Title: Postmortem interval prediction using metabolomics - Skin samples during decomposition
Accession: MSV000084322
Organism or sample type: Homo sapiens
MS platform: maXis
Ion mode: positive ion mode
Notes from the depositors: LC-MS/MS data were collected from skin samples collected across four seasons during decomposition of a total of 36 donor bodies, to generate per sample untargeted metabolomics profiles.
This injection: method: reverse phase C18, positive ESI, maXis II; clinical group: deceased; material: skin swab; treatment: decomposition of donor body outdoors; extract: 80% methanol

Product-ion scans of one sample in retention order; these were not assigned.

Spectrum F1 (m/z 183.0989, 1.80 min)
90.9263  5 / 105.0330  6
113.9451  7 / 128.0444  1
131.9726  4 / 137.0505  3
137.0949  7 / 138.9881  4
141.0958  5 / 141.9607  3
149.0786  5 / 159.9514  6
159.9710  10 / 165.0325  2
165.0858  12 / 166.0995  5
167.0039  7 / 167.1093  5
177.9844  8 / 183.0968  100

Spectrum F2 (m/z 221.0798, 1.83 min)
167.0989  100 / 174.9924  62
215.0331  84

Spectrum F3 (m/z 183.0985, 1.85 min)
97.0609  13 / 99.0443  7
108.0934  6 / 113.9696  5
123.0781  4 / 125.0515  10
141.9458  2 / 159.9689  8
164.0801  7 / 164.1289  2
164.9285  4 / 165.0852  17
167.0894  6 / 177.8214  5
177.9578  5 / 183.1013  100

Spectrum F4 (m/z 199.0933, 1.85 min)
105.0237  13 / 111.0598  16
163.0752  14 / 181.0755  9
181.0890  14 / 199.0944  100

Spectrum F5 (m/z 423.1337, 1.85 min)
123.0445  9 / 139.0377  45
140.0519  6 / 147.0430  6
161.0671  6 / 165.0512  10
166.0577  6 / 180.9595  8
180.9896  9 / 207.0668  8
223.0959  20 / 225.1116  12
233.0830  6 / 243.0892  6
261.0959  12 / 264.9940  6
267.1319  7 / 273.0781  7
291.0269  7 / 291.0885  100
292.0843  11 / 309.1823  7

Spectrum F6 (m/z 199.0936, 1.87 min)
135.0816  7 / 135.1129  8
140.0511  7 / 160.0512  6
176.9841  6 / 181.0667  13
183.0744  7 / 183.1088  4
199.0940  100

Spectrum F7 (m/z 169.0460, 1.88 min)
123.1615  4 / 125.0601  17
126.0270  12 / 132.0913  4
137.9692  16 / 141.0673  15
141.1221  13 / 142.1120  7
169.0487  100

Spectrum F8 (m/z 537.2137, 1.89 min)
95.0521  3 / 136.9619  4
221.0582  3 / 223.0829  7
225.0795  5 / 225.1116  10
233.0717  3 / 281.0225  3
325.1912  4 / 336.9588  4
337.1086  100 / 337.2901  5
338.0312  5 / 338.1068  19
339.1056  5 / 360.0437  4
365.1588  3 / 366.1513  4
477.9482  4 / 479.2270  3
493.5157  4 / 535.1877  3

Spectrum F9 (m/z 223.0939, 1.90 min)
150.0513  1 / 181.0892  2
205.0269  2 / 205.0822  2
223.0929  100

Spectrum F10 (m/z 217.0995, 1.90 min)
90.9700  10 / 99.0234  32
105.0335  65 / 141.0920  29
144.0435  18 / 144.0616  15
144.0853  100 / 149.0654  20
160.9707  19 / 165.0652  23
181.0832  28 / 183.0813  26
183.1043  59 / 184.1188  6
197.0121  22 / 198.1122  24
201.0883  17 / 201.1144  49
207.0536  21 / 215.0235  41

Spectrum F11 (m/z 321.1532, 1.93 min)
139.0388  9 / 152.0687  9
189.0348  7 / 205.0835  11
215.0228  11 / 219.0566  9
230.0067  6 / 263.0397  5
263.1287  16 / 280.1740  10
301.2981  2 / 303.1297  56
304.1515  22 / 319.1359  9
319.1999  10 / 321.1540  100

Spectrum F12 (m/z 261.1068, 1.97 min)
85.0337  5 / 89.0323  4
186.1186  4 / 218.9148  4
223.1044  4 / 225.1525  4
235.0200  3 / 255.1205  4
261.1087  100

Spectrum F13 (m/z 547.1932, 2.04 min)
233.0737  14 / 337.0361  7
337.1034  100 / 338.1060  34
385.0853  4

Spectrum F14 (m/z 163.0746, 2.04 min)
104.9956  4 / 105.0361  35
106.0283  13 / 109.1025  12
119.0540  12 / 139.9719  11
163.0729  100

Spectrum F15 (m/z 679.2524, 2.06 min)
337.1029  37 / 338.0956  9
365.0417  3 / 365.1342  100
366.1400  23 / 367.1394  4

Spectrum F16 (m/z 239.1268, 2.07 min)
105.0307  21 / 117.0879  9
133.0771  12 / 135.0488  9
163.0788  100 / 164.0833  16
167.0163  15 / 195.1026  8
216.9878  10 / 217.0382  9
219.0396  10 / 221.2221  13
223.1048  6 / 235.0461  18
237.0777  8 / 237.1099  17
239.1242  78

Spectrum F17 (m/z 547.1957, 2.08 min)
233.0759  19 / 233.1522  4
234.0786  3 / 237.1140  3
337.0233  4 / 337.1039  100
338.1058  22 / 339.1153  4

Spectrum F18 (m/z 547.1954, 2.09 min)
233.0776  12 / 233.1432  3
337.1037  100 / 338.0589  5
338.1073  23

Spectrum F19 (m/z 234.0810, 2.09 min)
93.0648  8 / 105.0317  10
179.1435  10 / 195.0770  9
234.0800  100

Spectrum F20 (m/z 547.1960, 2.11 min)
233.0762  13 / 233.1359  3
337.1037  100 / 338.1048  16

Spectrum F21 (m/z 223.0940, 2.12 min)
167.1452  8 / 175.1115  17
177.0690  13 / 183.0558  11
189.1729  14 / 203.0394  10
206.1125  6 / 207.1268  17
223.0937  100

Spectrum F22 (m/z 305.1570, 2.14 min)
129.0218  5 / 137.0123  8
137.0599  100 / 138.0755  11
139.0621  9 / 149.0604  10
195.1057  8 / 220.8065  7
242.0841  8 / 252.1370  9
254.0795  5 / 273.1064  6
277.0850  3 / 285.1033  5
289.2749  5 / 303.0859  6

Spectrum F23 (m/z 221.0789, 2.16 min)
105.0361  100 / 136.1330  73
163.0772  56 / 164.0855  45

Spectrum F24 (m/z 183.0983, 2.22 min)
95.0530  18 / 95.0887  17
114.9597  20 / 123.0767  20
139.0252  15 / 139.0811  13
141.9596  30 / 153.0489  43
154.0602  17 / 156.1023  18
159.9554  21 / 159.9731  26
165.0401  10 / 165.0651  11
165.0977  18 / 177.9844  16
183.0968  100

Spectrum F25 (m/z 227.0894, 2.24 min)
120.9490  29 / 125.0364  51
149.0636  36 / 154.0528  40
163.0733  31 / 164.0473  39
165.0955  30 / 166.0581  100
167.0665  83 / 178.0563  83
179.0716  36 / 181.0901  98
191.0987  41 / 192.1384  51
194.0638  37 / 201.0077  36
209.0636  81 / 209.1181  71
209.1582  75 / 210.0804  71
211.0827  35 / 213.1024  37

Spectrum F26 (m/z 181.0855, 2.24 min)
106.0408  5 / 111.0783  8
123.0475  8 / 136.0790  9
162.0862  11 / 165.0828  8
181.0822  100

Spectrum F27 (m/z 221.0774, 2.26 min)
105.0348  85 / 162.0988  77
203.1346  100 / 215.0312  67

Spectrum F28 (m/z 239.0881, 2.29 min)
99.1047  17 / 105.0327  14
113.0549  14 / 137.0808  17
139.1092  20 / 163.0720  100
165.0694  22 / 170.9902  17
179.0413  11 / 179.0628  16
180.0393  19 / 181.0490  13
183.0849  17 / 195.0632  20
197.1242  14 / 205.1300  10
221.2720  5 / 223.0385  10
239.0846  75

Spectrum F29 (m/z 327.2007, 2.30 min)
89.0237  40 / 89.0571  39
105.0281  35 / 133.0826  100
134.0979  59 / 149.1229  38
157.0743  35 / 177.0510  34
177.0755  53 / 177.1115  49
181.1261  52 / 191.9956  30
194.0787  40 / 221.1492  36
239.1505  30 / 268.2701  30
305.0293  36 / 308.1523  44
311.0631  47 / 325.1040  45
325.1563  31 / 325.1954  34

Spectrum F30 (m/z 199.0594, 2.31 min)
96.0376  8 / 105.0357  24
123.0119  4 / 123.0451  22
123.0851  7 / 135.0833  9
140.0463  35 / 140.9364  3
153.0898  8 / 155.0008  14
155.0256  13 / 155.0696  43
173.0795  20 / 180.0462  10
180.1176  11 / 181.0536  8
181.0928  25 / 182.0826  9
182.9821  8 / 194.1027  6
199.0573  100

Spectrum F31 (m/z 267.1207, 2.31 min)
135.1185  4 / 161.1026  12
207.1023  9 / 207.1821  8
225.1238  6 / 226.1027  15
263.0824  8 / 265.1327  14
265.2595  9 / 267.1184  100

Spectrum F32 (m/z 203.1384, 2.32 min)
87.0486  10 / 99.0711  8
112.0807  12 / 114.1251  11
142.1221  14 / 167.0646  7
167.0754  8 / 179.0031  5
185.0662  9 / 185.1157  7
203.1381  100

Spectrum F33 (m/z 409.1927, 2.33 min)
93.0696  4 / 123.9929  4
170.9204  4 / 187.0657  5
209.0471  4 / 220.1124  4
225.1123  3 / 229.1496  5
233.0393  4 / 233.0755  5
237.0396  4 / 237.1132  3
259.0136  4 / 267.0173  4
303.1154  4 / 329.3189  4
339.2248  5 / 357.2168  4
391.1900  11 / 392.1891  6
407.1815  10 / 409.1875  100

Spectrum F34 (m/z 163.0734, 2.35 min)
105.0347  36 / 163.0757  100

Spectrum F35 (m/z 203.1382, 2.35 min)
85.0926  11 / 90.0330  49
97.9675  32 / 99.0805  63
100.9880  44 / 107.0838  54
114.1270  56 / 143.1089  100
164.0687  36 / 168.0989  67
169.0898  66 / 176.0960  44
176.9800  40 / 184.1087  72
185.0990  44 / 201.0228  27

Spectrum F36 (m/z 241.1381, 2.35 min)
105.0354  5 / 127.0385  6
141.0202  9 / 151.0439  8
153.0581  11 / 162.9970  9
164.0742  6 / 165.0568  13
177.0227  6 / 179.0000  7
181.1205  7 / 183.0355  6
183.0665  7 / 195.0564  6
201.1796  15 / 204.1123  9
207.1369  8 / 211.0922  6
223.1207  6 / 225.1031  6
225.1593  5 / 241.1396  100

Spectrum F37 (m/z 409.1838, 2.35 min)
122.0979  42 / 149.0636  49
163.0813  36 / 185.0851  33
203.0473  50 / 223.0709  35
226.1195  58 / 239.0869  49
251.1283  100 / 252.0495  43
265.0385  61 / 265.1241  43
267.0537  51 / 275.0501  36
298.0267  49 / 308.9749  44
311.0430  34 / 339.2002  43
339.2303  42 / 353.1326  39
391.1931  41 / 407.1537  39

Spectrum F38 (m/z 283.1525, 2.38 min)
85.1099  7 / 101.0626  7
109.1012  7 / 112.1139  9
122.1034  8 / 125.0896  6
127.1422  7 / 129.0918  8
151.0746  7 / 163.0784  10
167.1428  10 / 194.0838  7
195.1748  6 / 199.0058  7
215.0543  7 / 223.1948  7
250.0305  7 / 259.0266  7
261.0645  7 / 265.2546  11
281.1432  12 / 283.1497  100

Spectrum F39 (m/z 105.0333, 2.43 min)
104.8219  13 / 105.0348  100
105.0759  22

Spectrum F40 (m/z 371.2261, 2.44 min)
88.0068  6 / 89.0610  21
91.0787  10 / 107.0281  7
131.0679  8 / 133.0849  49
134.8571  9 / 135.0829  6
167.0367  8 / 177.1026  28
178.1054  7 / 189.1263  6
195.0882  7 / 196.1361  6
197.1330  8 / 221.1226  19
237.1161  8 / 243.1688  10
247.0510  7 / 283.1704  12
355.0734  8 / 371.2227  100

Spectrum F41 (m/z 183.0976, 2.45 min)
95.0833  17 / 97.9702  9
125.0605  19 / 137.0951  4
141.9599  41 / 150.0464  22
159.9313  22 / 159.9624  38
165.0932  30 / 167.1051  12
183.0969  100

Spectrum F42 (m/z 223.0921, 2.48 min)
95.0772  23 / 105.0327  19
158.9534  17 / 189.0911  24
207.1393  29 / 215.0242  20
217.0647  19 / 217.0867  18
223.0923  100

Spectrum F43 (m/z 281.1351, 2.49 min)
84.0500  3 / 105.0370  3
111.1150  4 / 121.0957  3
127.1512  4 / 149.0973  3
177.1538  6 / 183.1726  3
213.1018  3 / 213.1805  3
221.1012  4 / 247.1037  3
247.2313  3 / 261.1198  3
261.1918  4 / 263.0722  3
263.1358  5 / 265.1364  17
265.2665  4 / 268.0583  3
270.1155  4 / 281.1342  100

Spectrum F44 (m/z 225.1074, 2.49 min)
109.0633  2 / 113.0534  6
121.1008  7 / 123.0829  10
124.0891  6 / 139.0790  5
149.0975  7 / 160.0857  5
164.0907  2 / 167.0334  9
179.1146  4 / 180.1116  8
181.1303  9 / 182.9687  3
193.0577  9 / 197.0851  7
207.1139  22 / 209.1141  9
221.2138  4 / 225.1077  100

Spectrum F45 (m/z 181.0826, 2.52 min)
93.0640  4 / 95.0448  6
119.9570  9 / 123.0491  6
123.0780  4 / 137.0907  8
141.9408  3 / 159.9651  11
163.0778  15 / 165.0794  5
177.9595  6 / 181.0799  100

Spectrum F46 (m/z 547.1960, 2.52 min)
233.0807  20 / 337.0461  8
337.1056  100 / 338.1053  29

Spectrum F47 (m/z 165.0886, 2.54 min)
84.9490  3 / 106.0321  9
110.0906  5 / 119.0681  6
131.9885  5 / 133.0262  4
138.0831  6 / 148.9704  6
152.0482  9 / 161.9824  7
165.0877  100

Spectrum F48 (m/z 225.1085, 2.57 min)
125.0958  6 / 136.0860  8
139.1173  8 / 143.0819  5
145.1046  8 / 155.0748  7
161.1335  9 / 163.0792  7
164.0724  6 / 165.1138  9
167.0634  9 / 167.1147  6
189.1394  7 / 189.1687  6
191.0975  8 / 206.1119  7
207.0917  5 / 207.1329  11
208.1427  6 / 209.1199  3
215.0458  9 / 225.1085  100

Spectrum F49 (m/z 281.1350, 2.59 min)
95.0475  4 / 107.0855  4
109.0981  8 / 110.0616  4
111.1200  4 / 123.0319  4
124.9204  5 / 162.0258  4
163.1478  5 / 175.0716  5
223.0840  5 / 245.2185  7
246.1741  4 / 247.1368  4
247.2393  4 / 262.1451  5
263.2089  5 / 265.1393  9
265.2466  4 / 279.1053  4
279.2002  5 / 281.1364  100

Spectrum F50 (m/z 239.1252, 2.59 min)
85.0913  22 / 99.0450  23
105.0333  15 / 107.0910  10
113.0573  19 / 118.0864  16
124.1203  18 / 153.0917  15
163.0424  40 / 163.0779  93
164.0759  32 / 175.0799  14
179.0792  19 / 179.1029  12
179.9921  14 / 190.0636  23
205.1297  12 / 210.0208  11
220.1040  24 / 223.1474  16
223.1749  13 / 239.1241  100

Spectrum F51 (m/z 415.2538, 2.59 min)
89.0570  27 / 176.0364  20
202.0861  20 / 233.0777  100
235.0296  24 / 254.1093  28
259.1306  22 / 285.0602  21
289.1146  19 / 294.0044  30
298.1591  26 / 301.0555  24
304.0709  27 / 305.0783  29
306.0815  19 / 328.2184  21
397.1606  29 / 399.1662  36
412.1331  22 / 413.2018  28
413.2541  45 / 415.2487  58

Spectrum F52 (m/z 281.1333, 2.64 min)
97.0660  12 / 99.0270  10
111.0825  13 / 136.1754  14
141.1734  10 / 149.1325  11
165.0546  10 / 169.0757  14
175.0056  10 / 175.0797  13
177.1591  9 / 178.0301  10
194.0557  10 / 203.0715  13
247.2356  11 / 252.0995  9
253.0480  9 / 263.2150  13
265.0605  9 / 265.1390  34
265.2425  10 / 281.1349  100

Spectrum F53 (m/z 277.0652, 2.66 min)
90.9819  54 / 116.9526  57
162.9761  52 / 173.1212  61
181.0556  68 / 191.0786  62
203.0141  52 / 209.0005  70
215.0197  49 / 220.8408  57
223.1237  66 / 230.9459  47
233.1134  49 / 235.0863  75
237.0290  66 / 241.1009  52
246.0732  55 / 248.0146  77
254.1147  62 / 260.0903  52
275.0728  54 / 275.1174  100

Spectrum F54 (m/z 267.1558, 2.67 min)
105.0210  1 / 153.0915  1
159.0703  1 / 161.0947  1
173.0644  1 / 179.0747  1
187.0592  1 / 191.1138  1
197.0930  1 / 204.0839  1
211.0695  1 / 221.1189  1
223.1302  1 / 231.0774  1
231.0930  1 / 235.0873  1
249.0604  1 / 249.1104  13
249.1508  3 / 250.1131  2
251.1087  1 / 267.1541  100

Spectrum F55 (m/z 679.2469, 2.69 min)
249.1141  4 / 337.1057  54
338.1066  12 / 365.0694  9
365.1340  100 / 366.1439  18

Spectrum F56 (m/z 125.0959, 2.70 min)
79.0529  7 / 83.0790  6
84.9030  7 / 84.9635  4
95.0822  5 / 107.0564  4
107.0850  6 / 120.9670  7
125.0980  100

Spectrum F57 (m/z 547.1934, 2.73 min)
233.0778  17 / 325.0937  4
337.0205  6 / 337.1029  100
338.1047  21 / 339.1166  5
545.2094  4

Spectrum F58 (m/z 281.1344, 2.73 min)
105.0331  11 / 107.0870  10
121.1054  13 / 127.0412  18
127.1097  17 / 143.1035  12
153.1154  12 / 155.1100  11
177.0574  11 / 187.0826  10
193.1589  12 / 209.1913  10
217.1039  15 / 247.1124  13
247.2381  11 / 253.1704  10
263.1266  20 / 265.0677  11
265.1247  10 / 265.1549  16
279.1258  21 / 281.1314  100

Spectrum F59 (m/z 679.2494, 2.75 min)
337.1034  45 / 338.1072  9
365.1339  100 / 366.1376  29
367.1404  4 / 367.1667  4

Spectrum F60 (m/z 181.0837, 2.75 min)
95.0468  14 / 99.9453  5
121.0219  3 / 159.9819  9
161.0791  8 / 163.1034  11
164.0680  11 / 165.0944  7
176.0007  6 / 181.0802  100

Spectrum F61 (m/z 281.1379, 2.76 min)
83.0393  2 / 107.0759  2
109.1061  2 / 149.0613  2
165.0853  4 / 177.1775  2
183.0567  2 / 190.1236  2
191.0653  2 / 191.1800  2
209.1859  3 / 223.1025  2
225.1894  3 / 245.1375  3
247.2533  2 / 263.1334  3
263.2381  2 / 264.1361  2
265.1762  2 / 265.2515  3
279.1013  2 / 281.1353  100

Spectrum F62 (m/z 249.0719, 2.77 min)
107.0490  9 / 125.0786  9
137.1062  9 / 149.0988  9
161.0903  6 / 171.0450  15
186.0110  10 / 191.0697  28
192.0857  12 / 202.1542  8
205.1040  7 / 213.1091  8
216.0786  9 / 227.0244  9
231.1256  10 / 236.0942  10
249.0706  100

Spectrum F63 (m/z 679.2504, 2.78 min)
337.1050  48 / 338.1097  13
339.1169  3 / 365.1351  100
366.1393  21
